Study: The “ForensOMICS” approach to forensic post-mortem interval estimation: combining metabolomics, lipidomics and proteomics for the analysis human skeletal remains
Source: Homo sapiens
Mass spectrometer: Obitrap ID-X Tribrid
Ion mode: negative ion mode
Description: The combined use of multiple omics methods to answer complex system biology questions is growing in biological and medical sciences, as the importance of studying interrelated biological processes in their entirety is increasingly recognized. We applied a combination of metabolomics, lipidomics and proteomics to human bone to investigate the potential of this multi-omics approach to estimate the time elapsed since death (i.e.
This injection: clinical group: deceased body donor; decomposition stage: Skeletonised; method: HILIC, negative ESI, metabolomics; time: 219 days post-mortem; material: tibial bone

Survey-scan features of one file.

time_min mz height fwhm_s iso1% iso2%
6.01 609.518 2.8e4 6 - -
6.02 582.471 1.3e5 6 - -
6.02 599.461 5.4e4 5 50 -
6.02 696.448 3.7e4 5 37 -
6.02 570.337 3.6e4 30 - -
6.03 572.442 8.2e4 6 43 36
6.03 682.490 5.2e4 6 - -
6.03 624.866 2.7e4 14 - -
6.03 1138.796 2.7e4 6 - -
6.04 824.534 5.3e4 7 - -
6.05 1155.683 1.3e5 6 70 51
6.05 859.574 1.3e5 6 62 -
6.05 923.591 1.1e5 6 43 13
6.05 1165.711 8.3e4 6 65 35
6.05 615.518 5.5e4 5 45 -
6.05 684.337 5.5e4 41 - -
6.05 583.475 5.3e4 7 34 -
6.05 1011.197 2.9e4 9 78 -
6.06 563.502 3.4e4 10 - -
6.07 808.577 1.2e5 7 54 -
6.07 598.503 6.0e4 7 43 -
6.07 830.597 5.2e4 6 - -
6.07 831.548 4.3e4 6 55 56
6.07 730.544 4.1e4 9 49 -
6.07 745.581 2.8e4 6 - -
6.08 765.571 1.5e5 6 52 -
6.08 1139.696 9.3e4 6 83 34
6.08 755.542 7.8e4 6 50 35
6.08 879.548 5.9e4 5 67 -
6.08 588.474 4.2e4 6 - -
6.08 914.806 3.2e4 8 - -
6.09 815.502 8.6e4 6 47 -
6.09 615.492 3.3e4 8 - -
6.09 909.505 2.7e4 6 - -
6.09 841.517 5.8e4 5 54 -
6.09 883.489 3.9e4 6 - -
6.09 592.469 3.7e4 5 - -
6.10 601.387 8.6e4 7 40 -
6.10 665.510 6.7e4 6 50 -
6.10 831.613 3.8e4 10 83 -
6.10 1148.717 3.0e4 5 102 -
6.11 799.718 6.1e4 6 54 30
6.11 602.497 5.9e4 6 - -
6.11 767.583 5.0e4 7 38 -
6.11 871.756 3.5e4 4 - -
6.11 691.561 3.4e4 4 - -
6.12 572.487 1.3e5 11 40 -
6.12 535.432 1.1e5 7 36 -
6.12 1131.728 8.7e4 9 71 31
6.12 913.804 5.1e4 7 - -
6.12 686.467 4.2e4 12 - -
6.12 652.495 3.9e4 5 47 -
6.12 697.480 2.8e4 12 54 -
6.13 562.458 6.2e4 11 - -
6.13 589.477 5.7e4 10 46 -
6.13 603.419 4.9e4 7 31 -
6.14 849.546 1.5e5 8 - -
6.14 1099.687 4.6e4 7 - -
6.14 657.495 4.5e4 5 43 -
6.15 1019.216 1.1e5 4 87 71
6.15 990.241 4.4e4 5 93 86
6.15 481.460 4.4e4 7 - -
6.17 1098.685 1.1e5 8 - -
6.17 634.466 4.3e4 6 - -
6.17 439.413 4.1e4 7 - -
6.18 850.549 8.0e4 8 - -
6.18 1056.241 3.2e4 5 57 -
6.19 609.518 1.1e5 6 34 -
6.19 703.536 8.9e4 7 31 -
6.20 540.461 9.8e4 6 37 -
6.20 641.512 6.3e4 6 52 -
6.20 575.429 3.9e4 8 - -
6.20 1059.705 2.9e4 8 - -
6.21 557.451 4.1e4 6 - -
6.21 735.516 3.0e4 13 - -
6.22 530.432 4.9e4 4 - -
6.22 762.569 2.8e4 9 - -
6.23 582.471 3.0e4 7 - -
6.24 1053.655 6.3e4 7 66 -
6.24 700.486 6.1e4 15 61 -
6.24 767.541 4.7e4 5 - -
6.24 603.494 4.5e4 8 52 -
6.24 586.502 1.1e5 6 49 -
6.24 576.474 6.6e4 7 49 46
6.24 730.464 2.8e4 3 - -
6.25 672.529 2.8e4 4 - -
6.26 587.462 5.9e4 7 - -
6.27 663.477 1.2e5 7 26 -
6.27 560.442 9.7e4 6 - -
6.27 696.551 2.8e4 7 - -
6.28 570.471 1.5e5 6 45 -
6.28 1160.767 9.6e4 7 - -
6.28 1169.699 7.5e4 6 - -
6.28 602.497 4.0e4 8 - -
6.28 1186.782 3.1e4 6 - -
6.29 759.595 1.6e5 7 60 -
6.29 917.585 7.8e4 6 42 -
6.29 1179.727 7.4e4 6 67 27
6.29 1124.790 5.9e4 7 74 -
6.29 899.610 5.3e4 10 46 -
6.29 839.521 4.1e4 7 - -
6.29 818.584 3.9e4 7 62 -
6.29 820.516 3.7e4 6 - -
6.29 1150.806 3.6e4 5 - -
6.29 1054.784 2.7e4 7 - -
6.30 472.399 8.7e4 6 34 -
6.30 849.628 6.8e4 5 52 -
6.30 598.503 5.9e4 6 38 -
6.30 706.500 4.9e4 6 - -
6.30 905.533 4.6e4 13 - -
6.30 588.471 3.5e4 10 - -
6.31 1153.712 1.3e5 7 86 32
6.31 1170.702 8.3e4 8 74 30
6.31 847.573 7.8e4 6 48 -
6.31 935.590 7.1e4 7 59 -
6.31 908.529 7.1e4 5 49 -
6.31 976.515 3.2e4 4 - -
6.31 1107.697 3.0e4 5 82 -
6.31 971.667 3.0e4 8 - -
6.31 871.579 2.9e4 7 - -
6.32 789.545 7.9e4 5 48 -
6.32 726.548 5.0e4 5 58 -
6.32 693.538 3.8e4 3 - -
6.32 624.403 3.1e4 4 - -
6.32 742.501 3.0e4 12 - -
6.33 646.514 7.8e4 6 40 -
6.35 682.490 5.1e4 7 44 -
6.35 895.569 4.4e4 6 - -
6.35 1127.551 4.2e4 6 46 -
6.35 594.508 3.6e4 7 44 -
6.36 913.562 8.6e4 6 66 49
6.36 561.447 8.0e4 14 - -
6.36 1059.564 6.0e4 6 71 30
6.36 589.477 4.8e4 6 - -
6.36 825.733 4.8e4 7 62 -
6.36 939.819 3.5e4 11 - -
6.36 1101.246 3.3e4 5 84 -
6.36 678.511 3.1e4 7 - -
6.36 629.435 3.0e4 10 49 -
6.36 981.549 2.9e4 5 77 -
6.37 495.322 4.2e4 6 - -
6.37 940.822 3.4e4 9 - -
6.37 486.414 2.9e4 7 - -
6.38 775.591 1.2e5 5 50 20
6.38 597.427 3.3e4 6 - -
6.39 607.455 1.6e5 6 38 -
6.39 688.489 1.5e5 6 36 10
6.39 562.457 1.0e5 6 31 45
6.39 906.612 9.2e4 8 62 32
6.39 708.551 9.1e4 6 38 -
6.39 648.493 8.1e4 7 42 -
6.39 756.476 3.1e4 4 - -
6.39 1103.245 2.9e4 4 73 -
6.39 590.480 2.7e4 6 - -
6.40 572.487 1.5e5 6 47 -
6.40 821.589 8.3e4 6 - -
6.40 805.665 6.0e4 5 67 -
6.40 686.464 4.8e4 4 - -
6.40 1135.712 4.2e4 5 - -
6.41 945.594 5.0e4 8 79 -
6.41 377.243 2.8e4 9 - -
6.42 674.474 1.5e5 7 45 -
6.42 576.474 1.6e5 6 32 33
6.42 700.484 1.2e5 6 44 -
6.42 1136.715 5.7e4 5 90 33
6.42 1087.498 4.3e4 5 63 -
6.43 1186.782 1.0e5 5 88 61
6.43 1119.726 9.9e4 6 68 -
6.43 603.493 9.6e4 5 39 -
6.43 743.616 7.9e4 19 59 -
6.43 1051.733 7.8e4 5 64 -
6.43 1161.770 7.7e4 5 71 32
6.43 805.520 7.0e4 5 33 38
6.43 1196.811 6.4e4 5 60 -
6.43 1170.796 5.9e4 4 63 -
6.43 1150.805 5.4e4 5 79 -
6.43 606.472 5.0e4 10 - -
6.43 1041.704 4.8e4 5 71 58
6.43 654.490 4.7e4 5 34 -
6.43 732.560 3.6e4 7 - -
6.43 941.495 3.0e4 6 - -
6.44 761.530 9.9e4 9 - -
6.44 639.427 9.3e4 5 45 -
6.44 737.534 8.4e4 5 44 48
6.44 687.538 7.6e4 5 42 -
6.44 765.573 6.6e4 8 70 -
6.44 877.519 5.3e4 5 46 -
6.44 799.527 5.1e4 6 41 -
6.44 945.506 4.6e4 6 - -
6.44 607.492 4.1e4 6 50 -
6.44 1013.493 4.1e4 5 - -
6.44 873.507 3.8e4 5 - -
6.44 885.543 3.0e4 6 - -
6.45 951.524 1.1e5 6 45 19
6.45 578.365 8.1e4 5 41 -
6.46 589.445 9.1e4 9 - -
6.46 1019.511 5.3e4 6 49 -
6.46 863.568 3.9e4 15 72 -
6.46 601.521 3.7e4 5 - -
6.47 884.540 9.9e4 6 - -
